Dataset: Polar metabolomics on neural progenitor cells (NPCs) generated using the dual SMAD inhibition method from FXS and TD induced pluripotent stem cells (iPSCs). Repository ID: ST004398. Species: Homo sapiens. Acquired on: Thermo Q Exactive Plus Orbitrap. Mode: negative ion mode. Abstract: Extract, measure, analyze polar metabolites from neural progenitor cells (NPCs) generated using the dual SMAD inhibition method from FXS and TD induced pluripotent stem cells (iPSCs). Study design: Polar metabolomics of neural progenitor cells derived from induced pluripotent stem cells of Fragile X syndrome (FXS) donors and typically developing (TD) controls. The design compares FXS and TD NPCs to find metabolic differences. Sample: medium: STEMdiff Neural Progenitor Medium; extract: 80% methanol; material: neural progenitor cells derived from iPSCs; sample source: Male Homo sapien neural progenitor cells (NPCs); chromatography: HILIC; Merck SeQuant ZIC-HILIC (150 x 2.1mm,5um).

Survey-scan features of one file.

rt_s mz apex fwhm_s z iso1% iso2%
316 96.968 2.5e5 66 - - -
316 187.073 2.4e5 17 - - -
316 142.050 1.4e5 13 - - -
316 73.015 1.3e5 14 - - -
317 220.936 1.3e5 49 - - -
319 215.064 1.8e5 6 - - -
320 146.965 6.4e5 7 - - -
320 89.033 3.3e5 6 - - -
320 235.953 3.2e5 7 - - -
320 313.931 1.9e5 7 - - -
320 152.001 1.3e5 9 - - -
320 99.007 1.2e5 6 - - -
320 74.992 1.2e5 6 - - -
322 94.003 8.8e5 20 - - -
322 322.069 7.0e5 5 1 13 4
322 299.066 3.1e5 6 1 8 -
322 109.003 2.5e5 17 - - -
322 126.030 1.9e5 16 - - -
322 132.029 1.5e5 6 - - -
322 112.998 1.2e5 6 - - -
323 76.969 9.9e5 27 - - -
323 489.034 1.8e5 6 - - -
323 135.038 1.4e5 10 - - -
323 137.071 1.4e5 10 - - -
323 411.057 9.4e5 7 1 18 11
323 437.053 1.6e5 6 1 16 -
324 154.061 2.4e5 38 - - -
324 519.155 1.7e5 6 - - -
324 161.008 1.2e5 6 - - -
326 135.030 5.2e5 41 - - -
326 104.024 3.2e5 28 - - -
326 84.019 2.3e5 16 - - -
326 280.079 2.1e5 7 - - -
326 213.078 1.7e5 17 - - -
326 216.052 1.4e5 14 - - -
326 419.043 4.1e5 7 - - -
326 418.047 1.2e5 7 - - -
327 158.046 6.0e5 20 - - -
327 178.061 4.5e5 34 - - -
327 120.019 4.5e5 17 - - -
